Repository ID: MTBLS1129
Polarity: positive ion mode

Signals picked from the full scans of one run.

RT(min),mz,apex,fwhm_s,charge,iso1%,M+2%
0.30,171.100,4.8e4,2,2,17,-
0.31,110.007,2.4e5,2,-,-,-
0.31,128.017,1.9e5,2,-,-,-
0.31,241.999,7.4e4,1,1,28,29
0.31,199.611,6.3e4,2,1,3,-
0.31,123.037,5.9e4,2,1,15,13
0.31,223.987,4.4e4,1,-,-,-
0.32,130.085,1.8e5,1,1,6,-
0.32,147.111,4.8e4,1,-,-,-
0.32,191.075,1.4e5,2,1,5,-
0.33,207.050,1.2e5,1,-,-,-
0.33,343.024,8.8e4,1,-,-,-
0.33,223.023,6.5e4,1,-,-,-
0.33,358.999,5.3e4,2,-,-,-
0.33,327.052,4.9e4,1,-,-,-
0.33,258.896,2.0e5,1,-,-,-
0.33,462.861,1.6e5,1,-,-,-
0.33,122.923,1.4e5,1,-,-,-
0.33,478.836,1.3e5,1,-,-,-
0.33,274.870,1.2e5,1,-,-,-
0.33,394.873,1.1e5,1,-,-,-
0.33,446.886,9.6e4,1,-,-,-
0.33,378.900,7.8e4,1,1,4,-
0.33,190.910,7.0e4,1,-,-,-
0.33,410.848,7.0e4,1,-,-,-
0.33,226.948,6.5e4,1,-,-,-
0.33,530.849,6.2e4,1,-,-,-
0.33,598.838,5.5e4,1,-,-,-
0.33,546.824,5.4e4,1,-,-,-
0.33,614.811,5.4e4,1,1,7,-
0.33,158.963,4.8e4,1,-,-,-
0.33,206.883,4.5e4,1,-,-,-
0.34,235.056,8.9e4,2,-,-,-
0.35,296.066,5.5e5,1,1,6,5
0.35,175.117,4.3e5,2,-,-,-
0.35,280.092,1.9e5,2,-,-,-
0.35,104.106,1.3e6,2,1,4,-
0.35,203.051,3.7e5,2,-,-,-
0.35,206.052,6.1e4,2,-,-,-
0.35,222.028,5.5e4,2,-,-,-
0.35,259.110,4.8e4,2,-,-,-
0.36,184.072,6.3e5,1,1,4,1
0.36,130.048,1.7e5,2,1,4,-
0.36,162.110,3.6e5,2,1,5,-
0.36,159.074,6.4e4,2,-,-,-
0.36,148.058,4.6e4,2,1,6,-
0.37,98.983,4.0e5,2,-,-,-
0.37,118.084,1.8e5,2,1,4,-
0.38,132.074,1.0e6,2,1,3,-
0.38,146.115,3.9e5,1,1,6,-
0.38,427.095,2.3e5,2,1,12,8
0.38,449.076,7.3e4,2,1,14,9
0.38,332.094,5.2e4,2,-,-,-
0.38,287.242,5.0e4,1,-,-,-
0.38,90.053,4.7e4,2,-,-,-
0.38,465.048,4.7e4,2,1,13,16
0.38,116.069,5.1e4,2,1,6,-
0.39,144.099,2.8e5,2,1,6,-
0.39,360.221,5.9e4,2,-,-,-
0.40,160.131,3.4e5,1,1,6,-
0.41,204.123,3.7e5,2,1,7,-
0.41,134.116,5.0e4,3,1,7,-
0.44,177.957,1.3e5,8,-,-,-
0.51,125.983,9.6e4,6,-,-,-
0.51,143.995,6.1e4,4,-,-,-
0.52,214.917,1.2e6,1,-,-,-
0.52,84.958,1.1e6,1,-,-,-
0.52,232.927,1.2e5,2,-,-,-
0.52,298.042,1.2e5,1,-,-,-
0.52,279.093,8.2e4,2,-,-,-
0.53,160.133,4.6e4,2,1,7,-
0.55,124.040,4.7e4,2,-,-,-
0.55,169.037,1.8e5,2,-,-,-
0.55,174.992,1.4e5,3,1,4,-
0.55,219.020,1.0e5,2,1,7,-
0.56,204.126,2.8e5,3,1,8,-
0.57,134.119,7.6e4,2,1,7,-
0.57,123.056,3.5e5,2,1,5,-
0.58,133.033,1.2e5,3,-,-,-
0.58,150.059,5.1e4,3,1,6,-
0.60,137.048,2.7e6,3,1,6,-
0.60,159.027,1.7e5,3,1,5,-
0.60,119.035,5.2e4,3,-,-,-
0.60,137.320,4.5e4,2,-,-,-
0.60,220.999,1.1e5,3,-,-,-
0.68,153.041,3.8e5,3,1,4,-
0.70,162.059,6.0e4,3,1,8,4
0.76,202.181,2.9e5,5,1,10,1
0.83,329.031,6.3e4,6,1,11,3
0.85,267.059,1.2e5,4,1,8,-
0.86,136.076,2.6e5,4,1,7,-
0.86,165.054,1.9e5,4,1,8,-
0.86,182.083,1.5e5,4,1,10,-
0.86,123.044,1.1e5,4,1,6,-
0.86,119.051,8.8e4,4,1,7,-
0.86,147.044,7.1e4,4,1,8,1
0.92,189.007,5.4e4,3,1,7,-
1.00,132.102,6.0e4,3,1,7,-
1.00,216.053,5.3e4,4,1,6,-
1.02,214.917,1.2e6,1,-,-,-
1.02,84.959,1.1e6,1,-,-,-
1.02,298.042,1.2e5,1,-,-,-
1.02,232.927,1.2e5,2,-,-,-
1.02,279.094,7.1e4,1,-,-,-
1.02,241.978,4.4e4,4,-,-,-
1.04,613.158,6.0e4,5,1,21,11
1.05,307.084,3.9e5,4,2,21,-
1.05,326.059,1.1e5,4,2,23,-
1.29,214.090,7.4e4,337,-,-,-
1.47,307.045,9.7e4,8,1,10,7
1.47,152.058,1.7e5,5,1,5,-
1.48,559.150,1.8e5,4,1,18,3
1.48,137.047,6.6e5,6,1,4,-
1.48,291.070,3.7e5,7,1,9,-
1.52,214.917,1.2e6,1,-,-,-
1.52,84.959,1.1e6,1,1,1,-
1.52,186.922,2.5e5,3,-,-,-
1.52,344.876,2.3e5,3,-,-,-
1.52,298.042,1.2e5,1,-,-,-
1.52,232.928,1.2e5,1,-,-,-
1.52,279.093,7.7e4,2,1,13,-
1.76,143.998,1.4e5,53,-,-,-
1.91,120.083,2.6e6,3,1,8,-
1.91,166.086,4.6e5,3,1,8,1
1.91,103.055,4.4e5,2,1,6,-
1.91,95.049,4.9e4,2,1,6,-
1.91,118.066,4.8e4,2,-,-,-
1.91,250.038,4.8e4,3,-,-,-
1.93,152.058,6.0e4,2,1,6,-
1.94,320.096,1.6e5,2,1,10,-
1.98,314.127,1.0e5,2,1,11,-
2.02,214.917,1.2e6,1,-,-,-
2.02,84.959,1.0e6,1,-,-,-
2.02,186.922,2.3e5,2,-,-,-
2.02,232.927,1.1e5,2,-,-,-
2.02,298.041,9.0e4,1,1,13,-
2.02,279.094,6.6e4,1,-,-,-
2.04,427.226,2.2e5,2,2,40,-
2.05,187.099,1.2e5,2,2,19,-
2.05,390.213,6.5e4,2,1,19,-
2.11,217.107,3.3e5,2,1,7,-
2.12,230.141,8.0e4,2,-,-,-
2.13,279.157,3.9e5,2,1,10,3
2.13,262.130,5.1e4,2,1,11,-
2.14,384.116,6.4e4,2,1,12,-
2.15,347.850,5.2e4,2,3,56,-
2.19,302.123,4.4e4,2,1,12,-
2.22,334.161,6.0e4,2,1,15,-
2.22,297.169,2.0e5,2,2,25,-
2.22,232.154,2.0e5,2,1,8,-
2.23,365.213,9.0e5,2,2,29,-
2.23,517.261,1.1e5,2,1,20,3
2.23,384.184,6.5e4,2,2,35,-
2.23,729.410,5.3e4,2,1,33,7
2.24,302.198,9.9e4,2,-,-,-
2.26,391.231,1.2e5,2,3,58,-
2.27,391.562,5.9e4,3,3,39,-
2.28,476.760,5.2e4,2,2,46,-
2.30,261.130,9.6e4,2,1,9,-
2.33,485.359,4.5e4,2,1,21,-
2.34,188.071,1.9e6,2,1,9,1
2.34,146.060,2.5e5,2,1,7,-
2.34,118.066,1.4e5,2,1,6,-
2.34,144.081,1.4e5,1,1,9,-
2.34,205.097,6.1e4,2,1,11,-
2.34,170.060,5.3e4,2,1,10,-
2.37,143.998,6.5e4,40,-,-,-
2.42,442.561,2.1e5,2,3,62,-
2.42,437.573,5.4e4,2,3,71,-
2.44,305.158,6.6e4,2,-,-,-
2.44,686.315,7.7e4,2,-,-,-
2.48,458.554,7.5e4,2,3,72,-
2.52,214.917,1.2e6,1,-,-,-
2.52,84.958,1.0e6,1,-,-,-
2.52,344.876,2.1e5,2,-,-,-
2.52,232.927,1.2e5,2,-,-,-
2.52,298.042,6.8e4,1,-,-,-
2.52,279.094,6.5e4,1,-,-,-
2.53,510.585,1.7e6,2,3,80,-
2.53,765.368,2.4e5,2,2,79,-
2.53,523.234,1.7e5,2,3,83,-
2.53,392.677,1.5e5,2,2,34,-
2.53,392.928,1.2e5,2,-,-,-
2.54,396.872,2.1e5,2,3,54,-
2.54,594.804,4.7e4,2,2,64,-
2.56,349.184,6.4e4,2,1,12,-
2.57,481.221,9.0e4,2,2,48,-
2.57,547.760,5.5e4,2,2,59,-
2.59,583.278,5.3e4,2,2,59,-
2.60,591.422,5.0e5,2,1,26,4
2.60,296.217,3.9e5,2,2,28,-
2.61,709.938,1.2e5,2,-,-,-
2.61,710.080,1.1e5,2,-,-,-
2.61,828.086,8.5e4,2,-,-,-
2.61,710.226,8.0e4,3,-,-,-
2.61,709.792,7.7e4,2,1,7,-
2.61,827.920,6.0e4,2,2,91,-
2.61,710.366,5.1e4,2,-,-,-
2.61,710.220,7.7e4,3,-,-,-
2.62,316.212,2.0e5,2,1,14,-
2.63,383.899,6.4e4,2,3,59,-
2.64,725.401,4.9e4,2,2,80,-
2.67,393.208,4.4e4,2,-,-,-
2.69,543.616,2.4e5,2,3,82,-
2.69,417.449,5.3e4,2,2,42,-
2.70,417.453,4.8e4,3,2,46,-
2.73,622.802,8.1e4,1,2,57,-
2.74,394.878,6.1e4,2,3,60,-
2.74,447.569,7.2e4,2,1,9,-
2.74,338.150,5.7e4,2,1,19,-
2.74,447.898,4.6e4,2,-,-,-
2.78,397.227,1.5e5,2,2,42,-
2.78,248.223,8.0e4,2,1,12,-
2.79,442.925,4.5e4,2,3,85,-
2.80,501.284,2.2e5,2,2,47,-
2.80,347.175,4.5e4,2,3,49,-
2.82,371.160,5.1e4,2,2,35,-
2.82,703.359,4.6e4,2,1,27,-
2.87,469.501,6.6e4,2,2,56,-
2.87,469.753,6.6e4,2,-,-,-
2.88,393.204,1.4e6,2,2,34,-
2.88,393.456,1.2e6,2,-,-,-
2.88,523.932,6.7e5,2,3,87,-
2.88,393.955,1.2e5,2,-,-,-
2.88,785.392,1.0e5,2,2,83,-
2.88,402.690,9.8e4,2,2,45,-
2.88,474.911,7.9e4,2,3,81,-
2.88,536.579,6.8e4,2,3,74,-
2.88,536.920,6.4e4,1,-,-,-
2.89,402.938,7.0e4,2,-,-,-
2.89,520.802,6.8e4,2,2,56,-
2.93,477.920,9.7e4,2,3,78,-
2.93,873.461,7.1e4,2,1,39,10
2.93,456.213,5.5e4,2,2,44,-
2.93,437.239,4.9e4,2,2,44,-
2.95,448.211,2.3e5,2,3,70,-
2.96,671.809,5.3e4,2,2,67,-
2.99,459.482,3.4e5,2,-,-,-
2.99,459.232,3.4e5,2,2,52,-
2.99,611.971,1.3e5,2,3,111,-
2.99,459.982,6.7e4,2,-,-,-
3.00,654.865,5.7e4,2,2,62,-
3.00,436.915,4.8e4,2,3,127,-
3.02,214.917,1.2e6,1,1,4,-
3.02,84.959,9.9e5,1,-,-,-
3.02,344.876,2.1e5,2,-,-,-
3.02,232.927,1.1e5,1,-,-,-
3.02,298.042,6.7e4,1,-,-,-
3.02,279.093,6.5e4,1,1,15,-
3.04,553.951,8.7e4,2,3,80,-
3.06,520.269,2.1e5,2,3,85,-
3.06,779.894,5.4e4,2,2,82,-
3.07,258.215,7.7e4,2,2,32,-
3.08,481.238,8.0e4,2,3,82,-
3.08,505.767,4.9e4,2,2,49,-
3.10,423.573,5.7e4,2,3,68,-
3.11,590.823,2.2e5,2,2,56,-
3.12,470.761,7.5e5,2,2,52,-
3.12,326.824,6.2e4,2,3,57,-
3.12,489.733,5.7e4,2,2,51,-
3.14,361.708,4.5e4,2,2,38,-
3.15,713.687,6.1e4,2,3,113,-
3.17,182.191,2.5e5,2,1,11,-
3.30,677.325,5.4e4,2,2,64,-
3.36,536.284,1.5e5,2,2,57,-
3.36,490.277,2.8e5,2,2,45,-
3.37,692.818,1.7e5,2,2,69,-
3.37,711.791,1.0e5,2,2,78,-
3.37,703.806,6.4e4,2,2,79,-
3.38,474.866,1.4e5,2,3,70,-
3.48,324.172,5.6e5,2,1,15,1
3.52,214.917,1.1e6,1,-,-,-
3.52,84.959,9.4e5,1,-,-,-
3.52,186.922,2.0e5,1,-,-,-
3.52,344.876,1.9e5,2,-,-,-
3.52,232.928,1.0e5,1,-,-,-
3.52,279.093,6.1e4,2,1,10,-
3.52,298.042,4.8e4,1,-,-,-
3.55,218.212,1.5e5,2,1,8,-
3.63,233.077,1.2e5,3,1,9,-
3.63,646.576,7.2e4,2,2,44,-
3.63,646.326,4.6e4,2,2,120,-
3.64,736.399,5.8e4,2,2,44,-
3.64,736.653,4.6e4,2,-,-,-
3.71,593.333,9.4e4,2,1,30,-
3.72,390.142,4.6e5,2,1,17,32
3.73,595.348,8.7e4,2,1,29,5
3.87,494.293,5.3e4,2,1,23,6
4.01,214.917,1.1e6,1,-,-,-
4.01,84.959,9.7e5,1,-,-,-
4.01,186.922,2.2e5,2,-,-,-
4.01,344.876,2.0e5,2,-,-,-
4.01,232.928,1.0e5,2,-,-,-
4.01,279.094,6.5e4,2,-,-,-
4.01,298.042,5.2e4,1,-,-,-
4.27,246.241,1.9e5,2,1,13,-
4.28,435.167,1.7e5,3,1,17,48
4.28,187.127,1.3e5,2,1,9,4
4.29,398.341,3.4e5,2,1,22,3
4.32,261.110,6.5e4,3,1,13,-
4.32,374.147,6.2e4,2,1,19,34
4.40,261.110,2.0e5,3,1,10,1
4.42,400.357,1.3e5,2,1,22,-
4.51,214.917,1.2e6,1,-,-,-
4.51,84.959,1.0e6,1,-,-,-
4.51,186.922,2.4e5,2,-,-,-
4.51,344.876,2.1e5,2,-,-,-
4.51,232.928,1.1e5,2,-,-,-
4.51,279.093,5.5e4,1,-,-,-
4.51,298.042,4.7e4,2,-,-,-
4.66,158.154,1.2e5,3,1,8,-
4.72,225.195,6.2e4,3,-,-,-
4.89,274.273,4.9e5,3,1,14,1
4.92,230.246,5.0e4,2,-,-,-
4.95,290.267,1.1e5,2,1,14,2
5.01,214.918,1.1e6,1,-,-,-
5.01,84.959,9.2e5,1,-,-,-
5.01,344.876,1.9e5,1,-,-,-
5.01,232.928,9.7e4,2,-,-,-
5.01,279.094,6.0e4,1,1,17,-
5.02,125.985,2.0e5,179,-,-,-
5.04,97.991,5.0e4,245,-,-,-
5.06,200.236,1.2e5,2,1,12,-
5.11,242.285,2.3e5,2,1,13,-
5.11,491.228,4.6e4,3,1,22,53
5.33,387.322,6.2e4,3,1,20,3
5.39,196.169,1.3e5,250,-,-,-
5.43,198.185,4.9e4,250,-,-,-
5.45,459.247,4.8e5,3,1,20,3
5.45,475.221,1.1e5,3,1,20,8
5.47,413.337,8.1e4,3,1,20,3
5.51,214.917,1.1e6,1,-,-,-
5.51,84.959,9.1e5,1,-,-,-
5.51,186.922,2.1e5,3,-,-,-
5.51,232.927,9.5e4,2,-,-,-
5.51,279.093,6.2e4,1,1,4,-
5.61,359.239,7.7e4,3,1,15,3
5.62,354.284,9.4e4,3,1,16,3
5.62,337.105,2.0e5,3,1,13,2
5.63,468.309,3.4e5,3,1,17,2
5.63,104.107,5.7e4,5,1,6,-
5.63,253.633,5.4e4,3,2,25,-
5.64,357.279,1.2e5,3,1,21,-
5.67,518.322,7.6e4,3,1,23,4
5.71,282.281,1.6e5,3,1,16,-
5.74,289.139,6.9e4,3,1,15,-
5.80,266.641,1.8e5,9,2,22,-
5.83,482.324,4.8e4,4,1,21,3
5.84,299.218,1.7e5,3,1,12,2
5.91,494.322,1.1e6,5,1,18,2
5.91,516.307,1.1e5,3,1,20,6
5.91,279.647,1.0e5,3,2,25,-
5.91,542.319,7.5e4,3,1,22,-
5.91,494.549,5.0e4,5,1,9,-
5.91,520.341,5.4e5,3,1,20,3
5.92,544.339,4.7e4,3,1,23,5
5.96,260.641,8.7e4,3,2,25,-
5.96,482.326,6.2e5,3,1,18,2
5.96,504.304,5.3e4,4,1,21,-
5.99,568.340,7.0e4,3,1,27,5
5.99,478.294,2.2e5,3,1,19,-
6.01,214.917,1.0e6,1,-,-,-
6.01,84.959,8.5e5,1,-,-,-
6.01,344.877,1.9e5,2,-,-,-
6.01,232.928,1.0e5,2,-,-,-
6.01,195.973,6.4e4,2,-,-,-
6.01,279.093,5.5e4,2,-,-,-
6.02,520.344,4.3e6,4,1,47,5
6.02,542.324,1.7e6,3,1,19,18
6.02,279.650,1.1e6,3,2,22,-
6.02,520.574,3.6e5,3,1,19,-
6.02,539.315,2.2e5,3,2,56,-
6.02,604.293,1.6e5,3,1,25,5
6.02,520.754,1.3e5,3,-,-,-
6.02,520.869,9.9e4,3,-,-,-
6.02,271.656,8.6e4,3,-,-,-
6.02,558.294,8.4e4,3,1,21,7
6.02,542.558,6.3e4,3,1,5,-
6.02,483.249,5.6e4,3,1,22,-
6.02,502.329,4.8e4,3,1,22,-
6.03,321.624,5.4e4,4,2,35,-
6.03,621.282,4.4e4,3,1,22,-
6.03,104.108,1.6e5,25,1,4,-
6.05,436.282,5.8e4,4,1,19,-
6.12,468.345,7.2e4,3,1,20,3
6.12,424.283,5.7e4,3,1,19,-
6.13,508.341,1.1e5,3,1,21,3
6.14,454.293,5.3e4,3,1,16,2
6.15,313.274,6.5e4,3,1,18,-
6.16,462.298,7.4e4,3,1,22,4
6.17,534.296,1.1e5,3,1,18,8
6.17,478.326,5.8e4,3,1,22,-
6.17,268.656,4.6e4,4,2,24,-
6.17,459.246,4.5e4,3,1,20,-
6.17,496.343,4.3e6,4,1,33,4
6.17,518.322,1.9e6,3,1,18,-
6.17,267.648,8.3e5,3,2,20,-
6.17,496.567,3.4e5,3,1,19,-
6.17,515.313,2.0e5,3,2,47,-
6.17,580.292,2.0e5,3,1,23,4
